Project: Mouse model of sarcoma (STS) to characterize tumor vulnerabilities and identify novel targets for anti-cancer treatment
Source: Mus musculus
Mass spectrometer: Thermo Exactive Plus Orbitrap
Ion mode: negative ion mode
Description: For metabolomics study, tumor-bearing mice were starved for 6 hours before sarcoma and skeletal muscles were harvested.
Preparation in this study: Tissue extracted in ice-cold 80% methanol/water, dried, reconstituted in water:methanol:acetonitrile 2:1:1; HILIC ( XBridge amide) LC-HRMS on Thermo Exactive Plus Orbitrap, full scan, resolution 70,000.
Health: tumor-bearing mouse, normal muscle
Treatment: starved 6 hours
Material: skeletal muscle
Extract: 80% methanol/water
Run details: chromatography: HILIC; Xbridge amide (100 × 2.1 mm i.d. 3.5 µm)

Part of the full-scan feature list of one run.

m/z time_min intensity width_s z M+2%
167.021 7.51 1.2e4 10 - -
189.979 7.51 1.1e4 10 - -
868.611 7.51 1.0e4 10 - -
299.099 7.51 9.8e3 5 - -
167.997 7.53 2.9e5 6 - -
129.019 7.53 2.7e5 6 - -
391.572 7.53 1.8e5 6 2 -
114.020 7.53 1.7e5 5 - -
110.985 7.53 1.5e5 12 - -
784.155 7.53 1.2e5 5 - -
156.030 7.53 1.1e5 5 - -
231.062 7.53 7.8e4 6 - -
112.040 7.53 6.1e4 6 - -
114.936 7.53 5.3e4 17 - -
161.013 7.53 3.3e4 13 - -
257.078 7.53 2.9e4 4 - -
664.120 7.55 2.8e5 6 1 -
159.015 7.55 2.1e5 16 - -
382.551 7.55 1.5e5 6 2 -
331.556 7.55 8.1e4 4 - -
429.076 7.55 6.9e4 10 - -
286.051 7.55 6.1e4 5 - -
258.073 7.55 4.6e4 5 - -
260.071 7.55 3.9e4 8 - -
120.012 7.55 3.9e4 8 - -
116.934 7.55 2.6e4 16 - -
181.986 7.55 2.5e4 6 - -
243.062 7.55 2.3e4 6 - -
142.975 7.55 2.2e4 5 - -
226.083 7.55 1.9e4 6 - -
349.026 7.55 1.6e4 5 - -
228.081 7.57 2.7e5 6 1 -
175.025 7.57 2.2e5 6 - -
324.051 7.57 1.5e5 6 - -
215.005 7.57 1.0e5 5 - -
230.982 7.57 9.4e4 6 - -
157.014 7.57 9.0e4 6 - -
169.008 7.57 6.2e4 5 - -
309.110 7.57 5.4e4 5 - -
360.035 7.57 5.2e4 7 - -
382.022 7.57 5.0e4 5 - -
129.092 7.57 4.1e4 16 - -
335.067 7.57 3.3e4 5 - -
172.994 7.57 3.1e4 5 - -
339.010 7.57 2.9e4 5 - -
160.062 7.57 2.5e4 7 - -
328.637 7.57 2.3e4 5 - -
145.062 7.57 2.3e4 9 - -
188.972 7.57 2.0e4 4 - -
178.985 7.57 1.7e4 7 - -
254.991 7.57 1.5e4 7 - -
293.176 7.57 1.4e4 13 - -
238.990 7.57 1.2e4 9 - -
172.958 7.57 1.1e4 5 - -
278.529 7.59 8.4e4 5 - -
245.114 7.59 8.4e4 11 - -
498.043 7.59 7.4e4 5 - -
353.029 7.59 6.0e4 6 - -
151.038 7.59 5.9e4 6 - -
284.268 7.59 3.4e4 16 - -
330.062 7.59 3.2e4 5 - -
528.053 7.59 2.4e4 6 - -
246.063 7.59 2.3e4 14 - -
368.038 7.61 3.3e5 6 - -
305.028 7.61 3.2e5 6 - -
428.046 7.61 2.7e5 5 - -
604.070 7.61 2.7e5 5 1 -
480.077 7.61 2.5e5 6 - -
253.050 7.61 1.8e5 5 - -
213.017 7.61 1.6e5 7 - -
504.045 7.61 1.6e5 5 - -
429.021 7.61 1.5e5 5 - -
119.017 7.61 1.5e5 23 - -
563.125 7.61 1.3e5 6 - -
574.060 7.61 1.2e5 7 - -
152.002 7.61 1.1e5 6 - -
253.093 7.61 1.0e5 5 - -
715.106 7.61 1.0e5 5 - -
341.109 7.61 8.4e4 5 - -
336.051 7.61 8.1e4 8 - -
178.054 7.61 6.1e4 5 - -
212.981 7.61 5.5e4 5 - -
378.097 7.61 5.4e4 5 - -
289.033 7.61 3.4e4 5 - -
303.012 7.63 3.0e5 6 - -
534.064 7.63 2.8e5 5 - -
253.009 7.63 1.6e5 5 - -
249.055 7.63 1.5e5 5 - -
365.048 7.63 1.4e5 5 - -
546.064 7.63 1.1e5 6 - -
152.996 7.63 7.5e4 7 - -
296.021 7.63 7.5e4 5 - -
271.058 7.63 5.1e4 5 - -
141.067 7.63 4.1e4 5 - -
250.972 7.63 3.8e4 8 - -
337.056 7.63 3.5e4 8 - -
670.094 7.65 3.2e5 6 - -
431.092 7.65 2.4e5 5 - -
493.109 7.65 2.3e5 5 - -
244.014 7.65 2.1e5 5 - -
502.038 7.65 1.7e5 5 - -
254.078 7.65 1.6e5 5 - -
288.120 7.65 1.5e5 6 - -
193.035 7.65 1.3e5 8 - -
352.045 7.65 1.2e5 6 - -
316.044 7.65 1.0e5 6 - -
111.020 7.65 9.6e4 9 - -
248.957 7.65 9.5e4 9 - -
459.067 7.65 8.9e4 5 - -
184.002 7.65 8.4e4 5 - -
359.016 7.65 7.9e4 6 - -
474.058 7.65 7.2e4 7 - -
197.097 7.65 7.0e4 74 - -
242.991 7.65 5.0e4 6 - -
399.011 7.67 2.8e5 6 - -
427.006 7.67 2.7e5 8 - -
327.130 7.67 2.4e5 6 - -
147.043 7.67 2.4e5 5 - -
282.558 7.67 1.9e5 6 - -
266.005 7.67 1.4e5 5 - -
290.967 7.67 6.2e4 6 - -
150.980 7.67 3.3e4 11 - -
384.995 7.68 3.5e5 5 - -
613.142 7.68 3.0e5 6 - -
310.994 7.68 2.9e5 3 - -
535.048 7.68 2.9e5 7 - -
605.054 7.68 2.5e5 5 - -
566.125 7.68 2.5e5 6 - -
136.964 7.68 2.1e5 6 - -
273.002 7.68 1.4e5 8 - -
369.000 7.68 1.2e5 6 - -
280.023 7.68 9.5e4 3 - -
401.025 7.68 8.9e4 5 - -
426.037 7.68 7.7e4 6 - -
134.022 7.68 2.5e4 8 - -
282.021 7.70 3.2e5 6 - -
505.039 7.70 3.0e5 3 - -
111.256 7.70 1.9e5 5 - -
268.974 7.70 1.8e5 5 - -
326.979 7.70 1.6e5 5 - -
178.973 7.70 1.0e5 3 - -
236.948 7.70 8.0e4 3 - -
129.092 7.72 3.6e4 41 - -
969.301 7.74 3.5e5 3 - -
230.007 7.74 2.6e5 6 - -
882.091 7.74 2.5e5 5 - -
751.022 7.74 2.3e5 3 - -
366.027 7.74 2.0e5 5 - -
871.324 7.74 1.9e5 5 - -
198.918 7.74 1.8e5 9 - -
363.036 7.74 1.6e5 7 - -
706.175 7.74 1.2e5 3 - -
461.012 7.74 1.2e5 6 - -
232.902 7.74 1.1e5 8 - -
412.870 7.74 8.5e4 5 - -
420.022 7.76 3.3e5 7 - -
304.061 7.76 3.0e5 6 - -
230.530 7.76 2.9e5 6 - -
258.039 7.76 2.8e5 6 - -
294.928 7.76 2.2e5 5 - -
314.906 7.76 2.2e5 8 - -
345.025 7.76 2.2e5 7 - -
114.020 7.76 1.9e5 6 - -
419.065 7.76 1.6e5 5 - -
231.099 7.76 1.6e5 5 - -
229.036 7.76 1.4e5 6 - -
462.067 7.76 1.3e5 5 - -
247.047 7.76 1.2e5 6 - -
284.978 7.76 1.2e5 5 - -
347.999 7.76 1.1e5 7 - -
221.984 7.76 1.0e5 7 - -
445.962 7.76 7.7e4 6 - -
210.029 7.76 7.6e4 5 - -
347.986 7.76 7.1e4 7 - -
610.139 7.76 6.9e4 5 - -
131.059 7.78 3.4e5 6 - -
785.414 7.78 2.9e5 5 - -
320.056 7.78 2.7e5 6 - -
275.017 7.78 2.3e5 9 - -
296.979 7.78 2.0e5 7 - -
460.028 7.78 2.0e5 6 - -
217.012 7.78 1.5e5 6 - -
162.041 7.78 1.2e5 5 - -
265.995 7.78 1.2e5 7 - -
171.041 7.78 9.9e4 5 - -
453.114 7.78 9.5e4 5 - -
225.062 7.78 7.9e4 5 - -
310.030 7.78 6.7e4 8 - -
304.115 7.78 5.6e4 5 - -
487.121 7.80 3.3e5 5 - -
389.145 7.80 3.2e5 5 - -
520.213 7.80 2.7e5 5 - -
688.165 7.80 2.6e5 5 - -
848.190 7.80 2.5e5 5 - -
881.282 7.80 2.3e5 5 - -
638.033 7.80 1.9e5 5 - -
979.260 7.80 1.9e5 5 - -
652.233 7.80 1.8e5 5 - -
217.083 7.80 1.7e5 6 - -
891.153 7.80 1.6e5 5 - -
946.167 7.80 1.5e5 6 - -
219.062 7.80 1.4e5 5 - -
260.089 7.80 1.3e5 8 - -
508.145 7.80 1.3e5 5 - -
290.967 7.80 1.1e5 6 - -
319.044 7.80 1.0e5 5 - -
606.122 7.80 9.9e4 3 - -
288.051 7.80 9.2e4 7 - -
655.071 7.80 6.4e4 5 - -
581.119 7.80 6.4e4 5 - -
551.196 7.82 2.8e5 5 - -
229.083 7.82 2.2e5 6 - -
815.096 7.82 2.1e5 6 - -
212.065 7.82 1.9e5 10 - -
523.999 7.82 1.9e5 8 - -
290.100 7.82 1.5e5 7 - -
858.061 7.82 1.1e5 6 - -
272.073 7.82 5.3e4 9 - -
412.074 7.84 3.2e5 6 - -
879.174 7.84 2.6e5 6 - -
616.084 7.84 2.1e5 6 - -
684.027 7.84 2.1e5 6 - -
738.142 7.84 1.8e5 6 - -
459.032 7.84 1.8e5 7 - -
977.149 7.84 1.4e5 6 - -
566.107 7.84 1.1e5 10 - -
778.139 7.84 1.0e5 5 - -
622.083 7.84 9.8e4 5 - -
582.075 7.84 8.9e4 6 - -
583.059 7.84 8.0e4 3 - -
428.048 7.84 6.6e4 6 - -
393.045 7.84 5.7e4 6 - -
155.010 7.84 5.6e4 7 - -
169.994 7.84 2.6e4 6 - -
686.056 7.86 3.4e5 7 1 -
415.005 7.86 2.9e5 6 - -
431.036 7.86 2.9e5 8 - -
384.037 7.86 2.6e5 8 - -
476.959 7.86 2.0e5 8 - -
639.014 7.86 1.8e5 5 - -
487.100 7.86 1.8e5 6 - -
547.120 7.86 1.4e5 6 - -
129.765 7.86 1.3e5 5 - -
557.010 7.86 1.3e5 5 - -
599.019 7.86 1.2e5 6 - -
219.175 7.86 1.0e5 163 - -
101.024 7.86 8.6e4 9 - -
161.045 7.86 8.3e4 7 - -
227.076 7.86 7.0e4 5 - -
109.977 7.86 6.9e4 8 - -
356.037 7.88 2.5e5 5 - -
203.067 7.88 2.5e5 6 - -
136.964 7.88 2.5e5 3 - -
341.026 7.88 2.3e5 7 - -
218.947 7.88 2.3e5 7 - -
622.155 7.88 2.0e5 5 - -
441.033 7.88 1.9e5 7 - -
216.028 7.88 1.8e5 8 - -
281.004 7.88 1.7e5 7 - -
306.067 7.88 1.4e5 6 - -
160.962 7.88 1.2e5 6 - -
460.099 7.88 1.2e5 5 - -
341.013 7.88 9.6e4 5 - -
377.014 7.88 7.2e4 6 - -
220.971 7.88 6.3e4 8 - -
251.959 7.88 5.7e4 3 - -
709.125 7.88 5.0e4 7 - -
349.018 7.88 4.8e4 6 - -
152.044 7.88 4.3e4 6 - -
173.009 7.89 2.8e5 10 1 -
272.089 7.89 2.8e5 6 1 -
129.019 7.89 2.0e5 13 - -
393.491 7.89 2.0e5 3 - -
435.060 7.89 1.8e5 5 - -
193.983 7.89 1.8e5 5 - -
234.941 7.89 1.6e5 6 - -
402.011 7.89 1.6e5 6 - -
394.956 7.89 1.6e5 8 - -
236.948 7.89 1.5e5 7 - -
168.999 7.89 1.4e5 7 - -
232.014 7.89 1.1e5 5 - -
216.036 7.89 8.8e4 6 - -
238.010 7.89 8.5e4 6 - -
156.028 7.89 7.9e4 6 - -
393.056 7.89 6.8e4 3 - -
450.140 7.89 6.1e4 6 - -
228.063 7.89 4.2e4 7 - -
150.042 7.89 3.2e4 15 - -
213.124 7.91 1.5e5 5 - -
587.980 7.91 1.2e5 7 1 -
273.010 7.91 1.2e5 7 - -
298.046 7.91 1.1e5 6 - -
293.486 7.91 9.6e4 6 - -
254.959 7.91 8.0e4 12 - -
288.083 7.91 7.9e4 5 - -
264.474 7.91 7.3e4 9 - -
325.118 7.91 7.1e4 5 - -
625.937 7.91 6.3e4 6 - -
171.078 7.91 5.7e4 8 - -
294.051 7.91 5.2e4 6 - -
312.965 7.91 4.9e4 3 - -
200.054 7.91 4.7e4 7 - -
818.595 7.91 4.5e4 8 - -
248.958 7.91 2.9e4 6 - -
346.119 7.93 2.5e5 6 - -
189.088 7.93 1.7e5 7 - -
145.053 7.93 1.5e5 8 - -
298.113 7.93 9.4e4 7 - -
508.191 7.93 8.0e4 3 - -
362.986 7.93 4.3e4 6 - -
172.073 7.93 3.6e4 28 - -
306.167 7.93 3.4e4 5 - -
157.087 7.93 2.9e4 7 - -
154.999 7.93 2.9e4 12 - -
452.050 7.95 3.5e5 6 - -
387.165 7.95 3.1e5 7 - -
336.510 7.95 2.3e5 6 2 -
427.074 7.95 2.2e5 7 - -
375.154 7.95 2.0e5 5 - -
614.105 7.95 1.6e5 5 - -
604.143 7.95 1.5e5 6 - -
533.149 7.95 8.9e4 6 - -
203.104 7.95 8.1e4 7 - -
175.072 7.95 8.0e4 5 - -
346.139 7.95 7.9e4 6 - -
216.099 7.95 7.7e4 5 - -
411.078 7.95 7.0e4 5 - -
325.029 7.95 6.4e4 6 - -
550.025 7.95 6.3e4 5 - -
427.056 7.95 6.0e4 6 - -
337.510 7.95 5.8e4 5 - -
225.028 7.95 4.1e4 5 - -
443.048 7.95 3.9e4 6 - -
683.129 7.95 3.6e4 5 - -
521.983 7.95 3.5e4 8 - -
158.127 7.95 3.2e4 61 - -
338.978 7.95 1.5e4 5 - -
107.025 7.97 3.5e5 7 - -
318.096 7.97 3.5e5 7 1 -
394.231 7.97 3.0e5 6 - -
289.115 7.97 2.8e5 6 - -
291.131 7.97 2.7e5 6 - -
109.041 7.97 2.5e5 7 - -
101.072 7.97 2.4e5 7 - -
302.101 7.97 2.3e5 7 - -
329.087 7.97 2.3e5 6 - -
256.096 7.97 2.1e5 12 1 -
197.022 7.97 1.9e5 7 - -
303.051 7.97 1.7e5 8 - -
280.995 7.97 1.7e5 7 - -
287.074 7.97 1.2e5 7 - -
611.177 7.97 1.1e5 5 - -
381.110 7.97 7.4e4 5 - -
389.099 7.97 6.3e4 5 - -
164.038 7.97 6.3e4 9 - -
522.123 7.97 6.2e4 5 - -
329.078 7.97 6.0e4 5 - -
226.049 7.97 5.2e4 6 - -
428.109 7.97 5.1e4 5 - -
373.122 7.97 5.0e4 5 - -
359.059 7.97 4.9e4 5 - -
355.088 7.97 4.5e4 6 - -
332.104 7.97 4.0e4 6 - -
187.109 7.97 4.0e4 7 - -
142.039 7.97 3.9e4 5 - -
482.961 7.97 3.5e4 6 - -
378.963 7.97 3.5e4 5 - -
339.058 7.97 3.1e4 5 - -
474.031 7.97 3.1e4 5 - -
397.115 7.99 2.1e5 6 1 -
286.081 7.99 1.9e5 6 - -
188.104 7.99 1.1e5 6 - -
227.053 7.99 9.6e4 8 - -
183.018 7.99 7.8e4 8 - -
256.237 7.99 4.0e4 63 - -
331.072 7.99 3.6e4 22 - -
168.043 7.99 3.6e4 7 - -
201.020 7.99 3.2e4 7 - -
210.026 7.99 3.1e4 7 - -
280.986 7.99 2.8e4 6 - -
110.025 7.99 2.3e4 6 - -
253.010 7.99 2.3e4 6 - -
471.152 8.01 1.7e5 6 - -
388.149 8.01 1.1e5 6 - -
202.012 8.01 8.2e4 7 - -
308.063 8.01 7.5e4 5 - -
400.042 8.01 5.6e4 7 - -
288.060 8.01 4.6e4 6 - -
299.097 8.01 4.3e4 5 - -
201.088 8.01 2.9e4 6 - -
431.985 8.01 2.3e4 6 - -
237.989 8.03 3.1e5 10 - -
474.078 8.03 2.1e5 6 - -
383.115 8.03 1.5e5 6 - -
223.994 8.03 1.4e5 7 - -
334.008 8.03 1.2e5 5 - -
152.996 8.03 8.0e4 8 - -
215.046 8.03 7.2e4 5 - -
148.062 8.03 7.0e4 6 - -
186.038 8.03 7.0e4 8 - -
